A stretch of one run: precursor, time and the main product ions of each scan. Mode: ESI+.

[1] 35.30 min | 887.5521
184.0705=100.0
185.0746=12.5
283.0128=9.6
320.7588=8.1
124.9979=7.8
668.3045=7.6
807.0988=7.6
112.9218=7.3
597.1508=7.1
260.8543=7.1

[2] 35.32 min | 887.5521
627.5891=100.0
669.4463=73.9
831.5581=57.8
668.3303=37.8
869.6377=30.5
802.4163=28.6
702.7869=25.2
843.7074=22.5
625.6387=21.9
649.5416=21.7

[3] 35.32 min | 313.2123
255.8855=100.0
313.2148=71.8
111.0424=70.7
95.0845=57.0
183.0982=42.3
129.0531=41.7
101.0580=37.2
109.0995=33.3
123.1158=33.1
271.1621=31.0

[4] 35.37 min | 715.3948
603.2703=100.0
715.3942=91.9
659.3315=27.0
547.2083=16.7

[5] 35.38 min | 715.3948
659.3604=100.0
603.3307=10.7
660.3324=2.4

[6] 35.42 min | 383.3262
383.3260=100.0
175.1094=12.4
365.3153=11.6
95.0844=7.5
189.1248=6.6
109.0998=5.3
159.1147=3.6
157.0991=3.6
147.1147=3.5
135.1150=3.3

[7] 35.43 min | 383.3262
365.2875=100.0
271.2644=10.3
355.4179=9.3
189.1149=8.9
257.2129=8.6
175.0373=7.9
325.3305=7.0
243.2578=6.4
259.1947=5.6
199.2306=5.1

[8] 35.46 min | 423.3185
405.3791=100.0
415.0179=23.4
406.3311=19.5
365.2182=19.2
367.3668=17.6
387.3776=13.5
392.8654=11.3
368.3281=10.9
311.1585=10.5
338.2390=10.5

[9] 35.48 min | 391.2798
279.1165=100.0
148.9595=80.4
113.0841=23.4
261.1122=21.0
166.9566=15.5
275.1936=2.9
373.3200=2.9

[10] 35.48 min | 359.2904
95.0844=100.0
109.0998=70.9
318.8518=41.0
123.1152=36.5
97.1000=28.2
105.0685=27.7
239.2332=22.1
121.0631=16.5
137.1306=14.8
328.8474=9.2

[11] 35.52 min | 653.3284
653.3278=100.0
597.2650=56.4
541.2038=10.5
311.1365=8.8
367.1980=8.7
337.1881=5.3
283.1052=4.2
281.1263=4.1
184.0706=3.7
171.1355=2.9

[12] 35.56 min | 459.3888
403.2419=100.0
442.3466=68.3
441.3303=66.6
399.2258=36.1
401.1861=32.9
450.8197=28.8
319.2292=16.0
413.3842=14.8
371.3180=12.2
423.1701=10.2

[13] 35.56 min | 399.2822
399.2826=100.0
199.0699=32.5
299.1575=10.7
381.3100=10.3
111.0426=8.6
129.0529=7.4
143.0084=6.1
101.0947=3.7
101.0585=3.2
247.2380=2.6

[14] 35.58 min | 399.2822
299.1299=100.0
381.3032=31.7
255.1139=24.1
199.0412=14.7
273.2119=5.7
339.2144=5.6
363.2472=3.3

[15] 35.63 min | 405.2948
275.0966=100.0
261.1189=71.7
127.0790=42.8
113.1445=34.7
247.1801=31.3
279.1415=24.7
387.3641=23.5
293.1767=21.1
149.0603=17.2
289.2282=11.5

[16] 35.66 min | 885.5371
184.0706=100.0
341.2429=26.1
341.3022=15.9
285.2182=14.4
283.0141=13.3
798.4951=8.8
185.0740=7.5
625.5076=7.0
303.2302=4.4
293.8488=4.1

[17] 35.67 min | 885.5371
625.5265=100.0
341.2848=14.0
867.5465=10.6
825.7177=6.7
798.6188=4.9
285.2107=4.4
800.4581=4.1
184.0735=3.8
797.7111=3.1
826.8335=3.0

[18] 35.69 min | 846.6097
661.6631=100.0
828.6598=59.9
787.4878=33.6
564.2543=13.7
816.3362=10.3
184.0997=10.2
818.5620=8.3
819.5742=7.6
475.3393=7.3
759.4960=7.3

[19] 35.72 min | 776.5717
184.0403=100.0
758.5656=38.8
591.7201=35.5
759.6013=31.6
768.3088=12.0
676.6542=10.5
636.6912=9.7
767.3861=9.3
719.2893=9.0
733.5017=7.6

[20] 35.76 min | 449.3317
431.3723=100.0
389.0429=37.5
432.3518=30.8
413.2071=25.2
393.2088=21.8
406.0695=19.5
386.2461=16.9
440.4277=15.5
364.0145=14.5
417.3195=14.3

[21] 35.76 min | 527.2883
289.0978=100.0
395.2112=70.1
161.0606=67.0
123.0456=44.8
259.0876=38.9
175.1123=33.2
321.1238=31.7
143.0503=27.2
175.0760=27.0
145.0659=22.3

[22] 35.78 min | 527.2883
289.0433=100.0
321.1142=96.8
395.2093=47.3
495.2828=24.5
413.2241=16.2
357.1510=11.7
259.0356=8.0
510.4692=8.0
439.2297=7.7
509.3531=7.2

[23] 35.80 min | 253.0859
168.9816=100.0
229.9201=55.5
108.9251=42.3
116.9665=31.4
195.0330=29.2
150.9536=17.3
132.9610=16.8
192.9997=15.7
239.9158=15.0
211.0272=13.7

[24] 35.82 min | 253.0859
194.9774=100.0
235.2204=75.9
211.0423=69.2
193.0573=35.3
217.1529=23.8
207.2562=9.1
236.1727=7.5
209.1370=5.5
197.1226=5.3
195.9957=5.3

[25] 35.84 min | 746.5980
184.0130=100.0
605.6126=18.5
728.6453=14.0
729.4930=11.0
547.4281=8.0
522.4081=5.2
561.4845=2.6
508.4090=2.4
683.5321=2.3

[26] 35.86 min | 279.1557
205.0875=100.0
261.1309=37.6
148.9321=27.9
167.0428=10.0
223.1690=6.7
165.1651=5.6
243.1165=5.4
251.2029=3.8
163.1211=3.6
139.0334=3.6

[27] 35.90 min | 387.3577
369.2776=100.0
287.2472=38.5
233.1258=26.8
275.2203=13.5
259.1326=12.4
85.0636=10.4
219.0709=10.2
301.2490=10.1
221.1694=9.6
247.2279=9.5

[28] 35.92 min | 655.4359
638.3876=100.0
599.4507=39.1
637.6152=35.7
623.4136=23.4
595.2326=19.4
311.3119=17.2
477.2642=14.0
570.4940=13.6
581.7097=13.5
620.4438=12.6

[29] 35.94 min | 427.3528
269.1727=100.0
287.2077=28.7
128.9733=10.8
409.3796=6.4
410.3039=4.4
111.0762=3.4
367.3781=2.2

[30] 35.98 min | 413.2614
301.1819=100.0
395.3770=70.3
269.2545=46.8
255.2021=37.5
313.2383=18.4
273.1523=15.4
287.1178=8.8
353.3716=8.0
396.4130=7.7
377.1960=7.6

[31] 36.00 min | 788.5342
184.1290=100.0
603.5504=67.4
729.4910=42.2
770.5844=20.3
604.2841=12.5
745.6584=10.1
730.5146=9.6
732.4095=8.6
744.3750=8.5
724.4325=8.3

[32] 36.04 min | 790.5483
605.6353=100.0
772.5029=36.5
773.5529=30.8
731.5604=24.3
591.4754=17.0
606.5505=16.4
183.9958=16.3
649.5976=12.3
705.0963=11.8
730.4314=11.7

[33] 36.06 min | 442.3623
424.2776=100.0
425.3786=86.9
382.2812=66.5
270.2213=39.1
357.1199=36.3
313.0925=26.7
271.1380=23.6
284.2636=18.4
369.2297=17.4
383.3333=16.2

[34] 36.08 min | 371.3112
259.1224=100.0
355.0633=67.8
328.9830=31.9
241.0691=29.2
128.9659=21.9
146.9799=20.4
353.2043=15.0
194.9965=8.2
311.1288=5.4
111.0602=4.8

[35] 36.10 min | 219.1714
201.1218=100.0
177.0948=67.2
163.1830=35.9
145.1055=32.2
159.0567=24.0
190.9552=20.7
178.0140=17.9
123.1296=16.7
148.9407=10.1
121.0372=8.3

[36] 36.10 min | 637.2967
581.2342=100.0
525.1719=90.8
393.0806=65.3
184.0705=65.3
337.0187=58.7
469.1099=24.4
147.1148=12.3
185.0741=10.4
239.0434=8.9
637.2953=6.0

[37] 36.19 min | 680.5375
500.5066=100.0
262.2220=63.5
518.5113=39.3
502.6091=12.4
482.4000=6.3
662.5968=4.3
663.5023=3.6
671.7258=2.4
635.6150=2.3

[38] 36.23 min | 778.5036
760.5531=100.0
778.5096=89.4
719.4990=43.8
184.0459=35.5
620.2596=33.2
496.5529=30.0
720.4204=27.0
718.3779=24.8
593.9501=21.9
370.0554=17.9

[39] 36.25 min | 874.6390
689.7466=100.0
787.4969=28.0
856.6051=17.1
874.6483=16.9
789.3888=13.2
865.7179=11.4
754.7479=11.0
857.5314=9.1
815.7537=9.1
788.3689=8.3

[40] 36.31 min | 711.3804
653.4211=100.0
693.5031=32.5
694.5278=23.3
613.7128=21.7
626.3097=20.0
692.4740=15.5
401.2256=10.5
650.4209=9.4
651.3036=9.1
661.3982=8.2

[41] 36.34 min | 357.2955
316.8539=100.0
267.9640=34.4
326.8491=22.6
115.0375=17.2
227.9220=7.8
287.0031=5.2
298.8423=5.2
317.8566=4.7
279.9527=2.1
268.9704=2.0

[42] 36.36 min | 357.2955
245.1266=100.0
115.0751=42.5
339.1848=30.5
133.0629=26.7
227.1210=20.4
113.0972=16.4
340.1613=15.7
301.1912=7.3
325.1483=4.9
348.8426=4.9

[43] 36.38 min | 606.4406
184.0214=100.0
588.4755=24.0
598.0292=4.5
589.5312=3.6
266.2354=2.5
503.2819=2.2
220.1994=2.1
570.5270=2.1

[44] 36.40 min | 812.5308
605.5237=100.0
207.8940=97.8
725.6351=96.1
627.5942=85.0
714.6200=56.5
753.5679=32.0
794.5459=14.8
795.4913=12.4
528.4012=11.1
461.3198=10.2

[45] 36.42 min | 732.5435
183.9946=100.0
714.5658=21.5
547.4202=15.5
591.6523=8.8
715.7034=7.7
647.3181=5.4
676.5367=4.5
586.9136=4.2
697.5096=3.9
721.6107=3.7

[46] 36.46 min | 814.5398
184.0478=100.0
796.6586=48.8
629.6750=42.8
755.5317=38.8
727.4939=31.7
770.2581=22.3
797.6832=21.4
716.7197=20.8
607.6852=19.6
756.4966=17.6

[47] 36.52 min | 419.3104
275.1016=100.0
293.1805=55.5
127.1245=52.7
401.3412=35.6
402.2722=23.2
297.1870=12.8
383.4515=11.0
148.9616=10.5
359.1330=5.7
85.0871=5.1

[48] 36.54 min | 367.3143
309.0005=100.0
349.3382=44.0
340.0115=35.8
307.1060=10.0
331.3681=5.5
350.1259=4.9
175.1121=3.9
233.0887=3.7
321.2809=3.5
226.9703=3.5

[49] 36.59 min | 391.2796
279.0971=100.0
148.9602=80.1
113.0584=27.5
260.9793=24.1
166.9595=18.9
71.0705=6.8
373.2078=3.9
251.0083=2.1

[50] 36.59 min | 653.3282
447.1633=100.0
353.1829=63.5
391.1020=52.7
653.3279=52.3
117.0086=45.2
245.0905=40.0
383.1934=33.6
417.1534=21.7
323.1728=20.8
189.0284=17.6

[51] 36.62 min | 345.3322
327.3046=100.0
93.0207=77.2
328.1743=6.4
313.3666=5.3
253.2924=5.1
283.3302=3.6
183.1689=3.2
155.0276=2.5
287.2091=2.1
141.1259=2.1

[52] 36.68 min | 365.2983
347.2499=100.0
305.2439=19.0
348.2298=16.4
323.0803=11.5
281.2207=10.0
329.2722=9.4
333.2539=9.2
307.1502=8.1
308.1351=7.7
306.0733=7.7

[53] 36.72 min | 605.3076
605.3064=100.0
399.1429=20.7
225.0643=10.4
269.1264=9.5
337.1881=5.7
279.1107=4.4
335.1728=4.4
281.1263=2.2
95.0844=1.6
161.0938=1.2

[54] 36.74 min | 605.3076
399.1380=100.0
337.1765=14.7
269.0837=13.6
225.0672=13.0
335.1223=8.5
279.0414=7.1
281.1637=5.5
587.3965=5.0
212.9858=3.2
161.1044=2.8

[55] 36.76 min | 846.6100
661.6407=100.0
787.6299=36.2
828.5863=31.1
759.6051=16.3
837.6383=9.7
786.4318=9.4
184.0985=9.2
582.7220=5.7
715.3405=5.5
628.6075=5.4

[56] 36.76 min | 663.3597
184.0706=100.0
605.3062=48.9
495.2585=13.9
185.0741=13.3
527.2924=7.8
551.3204=7.5
399.1433=3.3
607.3797=2.8
95.0843=2.4

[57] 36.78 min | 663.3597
605.3779=100.0
607.4044=34.5
184.0248=15.7
645.4937=8.2
527.4193=5.9
551.3995=3.8
475.3545=2.4
523.1053=2.3
565.7205=2.1
608.4330=2.1

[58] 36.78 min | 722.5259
184.0705=100.0
722.5353=46.5
185.0740=9.5
124.9980=3.6
133.0841=3.2
504.1684=3.1
186.0740=3.0
247.2012=2.5
559.4807=2.5
213.1215=2.4

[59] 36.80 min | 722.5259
496.3471=100.0
478.3562=39.1
184.0459=30.9
705.5354=24.3
468.4479=12.5
704.3932=10.0
450.3555=3.8
353.0616=3.4
661.4237=2.8
504.2458=2.7

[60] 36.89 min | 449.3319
431.3096=100.0
393.1581=36.1
389.3738=34.5
432.3098=14.6
440.8809=11.6
405.0590=10.3
407.2515=10.2
440.0700=9.7
391.2234=9.1
413.4434=8.6

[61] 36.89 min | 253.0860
168.9816=100.0
108.9251=67.9
229.9203=61.6
116.9664=50.0
195.0335=37.8
132.9610=27.0
150.9535=17.8
192.9999=14.7
239.9147=13.8
95.0842=13.4

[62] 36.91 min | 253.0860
194.9827=100.0
235.0971=86.8
210.9646=75.7
192.9658=31.1
59.0394=29.0
217.2210=10.6
150.9791=10.6
207.1488=10.6
176.9644=10.2
175.1597=6.4

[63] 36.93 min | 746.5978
184.0334=100.0
605.5978=29.3
728.8406=8.3
729.6748=8.0
547.4301=7.7
728.1245=4.8
561.5581=3.6
686.4281=3.4
688.4376=3.1
184.9008=3.0

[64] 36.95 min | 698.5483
680.5419=100.0
600.5127=17.9
518.4629=13.7
681.4433=10.1
642.3478=9.5
536.6521=7.8
442.3157=7.1
613.3770=7.1
639.3276=7.0
221.1354=6.9

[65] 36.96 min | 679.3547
184.0706=100.0
185.0743=12.1
621.3022=11.2
133.0836=9.1
188.7709=6.8
350.4034=6.7
223.0261=6.3
643.8206=5.6

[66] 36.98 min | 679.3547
661.5212=100.0
621.2741=68.3
662.4789=55.8
184.0477=22.4
619.2738=11.6
603.9199=9.0
493.9085=8.9
603.0259=8.3
670.2408=7.7
617.0403=7.1

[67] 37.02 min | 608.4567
184.0401=100.0
591.4090=11.0
590.4412=8.0
401.3136=2.0

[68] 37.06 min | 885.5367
625.6382=100.0
867.7721=15.6
829.5658=14.6
800.5837=11.9
868.6342=10.6
798.6180=10.3
825.4880=9.3
811.5879=8.2
799.6069=7.1
341.2873=7.0

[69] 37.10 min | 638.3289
582.2378=100.0
621.3005=34.8
526.1746=30.5
581.2328=12.8
525.1709=9.6
393.0786=7.2
337.0199=6.4
394.0857=5.9
184.0719=3.7
470.1177=3.6

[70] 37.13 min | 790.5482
605.6561=100.0
772.8290=15.0
731.5442=8.8
773.6654=8.5
184.1239=7.9
591.4664=5.7
649.6697=4.8
435.2692=4.6
689.2917=4.6
730.5139=4.3

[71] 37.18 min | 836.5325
749.6078=100.0
651.7075=63.5
777.5088=34.6
818.3737=27.6
669.5573=21.6
748.5653=15.4
827.5024=13.3
618.5934=12.5
676.6034=12.2
779.5984=10.9

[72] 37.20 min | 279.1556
204.9768=100.0
261.2802=38.8
148.9933=25.4
167.0293=14.2
243.2055=11.9
262.2108=8.7
251.2102=5.6
218.9599=5.3
143.1105=5.2
238.0446=4.4

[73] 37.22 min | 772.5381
184.0648=100.0
754.6101=36.5
713.5337=18.3
674.6241=12.7
755.8173=7.0
613.1344=6.4
496.2604=5.8
436.1969=5.4
687.4807=5.3
508.5041=5.2

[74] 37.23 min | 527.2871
289.0979=100.0
161.0606=69.8
395.2113=62.5
123.0456=40.4
321.1240=34.3
259.0878=32.6
175.1124=29.0
143.0503=23.8
175.0760=22.1
527.2869=18.6

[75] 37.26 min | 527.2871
321.1016=100.0
289.0507=92.4
395.2191=38.0
495.2644=19.2
439.2759=9.9
413.3053=9.4
357.2660=9.3
509.3288=7.4
510.3779=6.5
259.1290=4.8

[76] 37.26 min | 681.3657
621.3008=100.0
184.0707=28.2
262.2492=16.6
377.0854=3.6
263.2518=3.2
264.2636=2.3
441.2901=2.2

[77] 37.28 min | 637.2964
581.2341=100.0
637.2946=52.3
525.1720=22.3
184.0706=6.3
393.0806=6.1

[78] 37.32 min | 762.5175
577.5596=100.0
183.9772=21.8
744.6107=14.0
745.4557=8.8
621.5285=5.0
185.0452=4.7
719.2386=4.4
743.9642=3.7
702.4172=3.3
677.2257=2.9

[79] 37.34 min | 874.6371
689.7612=100.0
789.4510=35.5
787.4961=20.9
856.6053=9.1
590.5482=7.0
814.5762=4.8
815.7701=4.3
287.0095=4.2
562.0156=4.2
843.9966=3.6

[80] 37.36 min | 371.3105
259.1290=100.0
354.9498=50.1
328.9649=40.7
241.0702=30.8
129.0277=19.9
147.0528=19.1
353.2464=15.4
195.0792=9.6
295.1195=5.8
111.0390=5.1

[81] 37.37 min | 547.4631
547.4642=100.0
95.0843=46.6
121.0994=39.9
135.1150=38.3
109.0998=38.0
97.0999=23.4
123.1152=19.2
237.2175=18.4
107.0842=13.8
111.1153=13.7

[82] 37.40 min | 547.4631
530.4393=100.0
529.3593=56.2
237.2717=47.3
265.2237=23.6
505.2594=21.1
393.4144=16.3
531.2964=15.5
503.3130=15.0
321.2839=14.3
473.3208=13.6

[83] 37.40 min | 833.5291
184.0704=100.0
746.4662=28.7
219.1709=21.2
185.0739=7.8
745.4560=4.3
345.6614=4.0
489.8569=3.7
737.6830=3.5
273.7555=3.3
106.8606=3.2

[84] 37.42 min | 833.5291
746.5781=100.0
815.5107=21.7
648.6632=20.1
184.0676=15.4
816.6960=13.9
774.4813=13.6
355.0519=12.6
219.2257=11.1
770.6897=11.1
772.8029=10.7

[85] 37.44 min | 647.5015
184.0127=100.0
589.2548=86.0
629.5827=15.3
469.2052=4.2
549.5820=3.8
630.4363=2.9
590.4294=2.7
562.3408=2.4
485.2072=2.2
611.3505=2.2

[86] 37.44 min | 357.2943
316.8535=100.0
267.9640=27.5
115.0374=26.9
326.8487=19.0
227.9220=13.9
287.0029=6.3
298.8411=3.5
237.9180=2.8
209.9117=2.8
265.9373=2.7

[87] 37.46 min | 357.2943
245.1122=100.0
114.9748=42.8
339.2757=32.1
133.0284=23.4
340.1538=15.2
227.1200=13.5
283.3089=7.3
348.6780=5.9
113.0965=5.8
313.0607=5.2

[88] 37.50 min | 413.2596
413.2615=100.0
395.1858=27.3
301.1691=23.4
255.1186=21.4
269.2340=17.6
371.1411=6.1
396.3580=5.9
355.3021=5.5
129.0718=4.8
273.1367=4.4

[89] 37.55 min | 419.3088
275.0101=100.0
293.0838=75.7
127.1162=72.5
401.2975=11.8
85.1142=10.4
261.1956=6.7
149.0171=6.7
402.3167=6.5
166.9902=5.1
279.1861=4.9

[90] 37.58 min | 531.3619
513.3610=100.0
496.4020=62.4
495.5322=32.0
471.4489=28.6
385.3263=27.0
390.1917=25.4
455.3235=22.0
488.5828=20.7
473.3887=19.7
522.8783=19.5

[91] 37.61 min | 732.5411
183.9745=100.0
714.4048=22.7
573.5454=17.0
591.5133=13.4
715.4633=11.9
643.3701=4.9
676.1317=4.0
696.3644=4.0
673.3470=3.6
496.3297=3.4

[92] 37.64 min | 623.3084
623.3082=100.0
435.1534=11.7
434.1509=11.5
433.1475=3.9
147.1150=1.6
378.0879=1.2
511.1832=1.2
244.9938=1.2
148.1179=1.1
379.0913=1.1

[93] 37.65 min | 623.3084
567.2557=100.0
511.1932=32.2
566.3207=24.0
434.1440=20.1
435.1469=19.0
510.2310=16.7
336.1845=10.5
272.1875=8.0
433.1877=8.0
337.2112=7.2

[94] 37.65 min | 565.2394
509.1775=100.0
223.0485=81.6
279.1106=70.8
453.1163=60.9
271.2017=46.2
565.2389=39.7
215.1397=39.2
335.1727=20.8
397.0544=15.6
377.0859=12.8

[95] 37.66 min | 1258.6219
1240.8350=100.0
437.2166=86.2
1228.5957=68.6
851.9807=66.8
1140.1566=54.1
855.8203=52.1
1232.0400=49.6
746.9746=46.3
451.1573=41.8
1115.5309=40.3

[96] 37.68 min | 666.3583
621.3010=100.0
509.1775=39.7
565.2390=13.6
335.1725=10.3
279.1105=9.3
453.1163=8.4
271.2016=7.0
433.1481=5.6
223.0485=3.8
215.1397=3.2

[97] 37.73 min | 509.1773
223.0489=100.0
241.0592=17.5
453.1172=16.8
279.1109=12.8
397.0550=11.6
297.1213=9.0
143.0837=5.4
175.0132=5.4
509.1785=5.3
205.0387=4.7

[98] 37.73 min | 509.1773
453.1475=100.0
223.0305=12.4
509.1745=10.5
279.0991=8.6
397.1134=4.7
453.8384=3.0

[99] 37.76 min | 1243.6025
622.4226=100.0
623.3732=77.8
621.3481=59.7
510.2104=6.7
933.1652=6.7
1224.8240=6.6
732.8412=5.7
509.3883=5.5
1156.4415=3.2
1088.5380=2.5

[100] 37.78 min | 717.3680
183.9980=100.0
385.2946=63.9
482.6544=58.2
699.3641=40.9
265.1924=37.4
675.3755=37.0
560.3051=35.7
677.4019=32.7
522.3778=27.3
621.8655=24.0

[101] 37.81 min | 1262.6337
952.1866=100.0
951.3123=79.6
899.4630=41.8
936.7407=30.7
1006.5665=29.9
1244.5848=23.4
1057.5314=22.8
990.4960=15.8
833.6423=15.1
1093.0165=14.6

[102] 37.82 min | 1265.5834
644.3192=100.0
645.3215=56.6
643.3442=56.3

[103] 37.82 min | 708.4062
653.5183=100.0
426.4522=47.0
481.9621=40.4
497.7123=34.4
673.6268=27.0
547.3745=26.4
620.3960=25.4
483.4433=22.3
696.6638=20.2
705.6453=19.9

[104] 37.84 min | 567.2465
511.1733=100.0
510.1986=23.3
337.2497=9.2
378.1406=8.5
336.2639=8.0
379.0845=5.8
455.0812=5.4
273.2435=5.2
453.9894=4.7
280.1365=4.0

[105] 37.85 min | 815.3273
786.3892=100.0
747.7676=56.4
622.7271=52.9
749.1390=46.8
557.3937=46.5
546.6151=40.1
313.2832=39.9
519.2678=37.6
755.6904=34.0
184.1744=33.8

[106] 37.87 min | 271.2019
215.0942=100.0
159.0850=45.3
213.2110=12.6
200.8734=9.7
253.2073=2.3

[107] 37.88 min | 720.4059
621.3740=100.0
184.0670=67.2
661.4613=25.2
371.2148=22.3
712.4329=20.5
294.9688=15.5
579.5526=15.3
693.3488=15.1
546.4218=12.9
478.4141=12.8

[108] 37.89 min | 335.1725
279.0471=100.0
243.2099=41.6
271.1621=35.6
223.1046=22.0
277.0967=16.2
281.2470=10.4
215.1399=4.9
283.2238=4.9
305.1821=3.4
231.0587=3.3

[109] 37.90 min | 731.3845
184.0705=100.0
111.0902=13.4
643.2820=11.5
185.0737=9.8
111.0541=6.0
646.2897=4.2
509.1654=3.9
562.3561=2.5
365.4293=2.5
262.2202=2.5

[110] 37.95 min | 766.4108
128.1053=100.0
184.0707=56.3
146.1156=28.4
509.1632=4.7
683.2117=2.4
750.0609=2.2
579.5073=2.0

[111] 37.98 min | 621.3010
621.3011=100.0
509.1777=34.9
433.1479=26.0
279.1106=19.9
271.2018=18.7
453.1171=16.8
223.0486=14.3
335.1725=13.2
215.1398=10.3
213.1608=4.1

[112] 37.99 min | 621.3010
565.2969=100.0
509.2441=39.3
335.1909=17.3
271.2091=13.8
433.1978=10.4
241.1976=6.6
279.1299=5.3
453.1256=4.2
215.1086=3.4
243.1707=2.0

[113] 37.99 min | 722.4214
184.0705=100.0
100.1108=53.7
102.1264=48.3
102.0900=43.8
101.1140=16.7
185.0740=13.8
621.2961=3.0
510.1616=2.9
623.3046=2.5
509.1611=2.1

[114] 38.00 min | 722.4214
184.1345=100.0
468.3735=93.2
604.1075=72.0
611.0131=71.5
705.5710=69.3
392.3333=66.7
624.6099=58.5
496.2528=57.6
666.4796=50.7
507.3595=49.5

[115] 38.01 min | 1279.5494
643.5139=100.0
1268.4111=39.0
1111.8735=27.2
659.4197=22.8
1216.7040=20.4
1066.7129=17.9
1076.8757=13.1
421.7370=12.2
825.2654=11.8
403.9362=9.4

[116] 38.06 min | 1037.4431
1037.4548=100.0
1019.2225=34.7
711.4368=22.5
999.8063=12.5
684.0381=8.6
927.1620=7.8
527.0504=7.6
872.6274=6.7
416.3430=6.2
560.1469=6.1

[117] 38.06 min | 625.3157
625.3136=100.0
436.1560=14.7
437.1586=10.6
435.1534=8.7
434.1506=2.6
148.1182=2.2
147.1147=2.0
246.9985=1.9
380.0945=1.6
379.0922=1.5

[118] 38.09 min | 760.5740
184.0132=100.0
745.5195=32.6
657.9495=28.2
737.0779=22.6
583.3992=21.7
619.8707=21.1
674.4429=15.6
314.8680=11.4
620.9398=8.1
746.6935=5.4

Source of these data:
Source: Homo sapiens
Acquired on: LTQ Orbitrap Velos
Study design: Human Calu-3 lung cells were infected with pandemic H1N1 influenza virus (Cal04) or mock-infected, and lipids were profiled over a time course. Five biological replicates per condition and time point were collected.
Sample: method: lipidomics LC-MS/MS, positive mode, C18 column, LTQ Orbitrap Velos; extract: MPLEx chloroform/methanol, organic phase (lipids); material: cultured lung cells, lipid extract; time: 24 h; treatment: pandemic H1N1 influenza virus (Cal04); strain: Calu-3
Study: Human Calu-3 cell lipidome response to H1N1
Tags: omics, lipidomics, H7N9
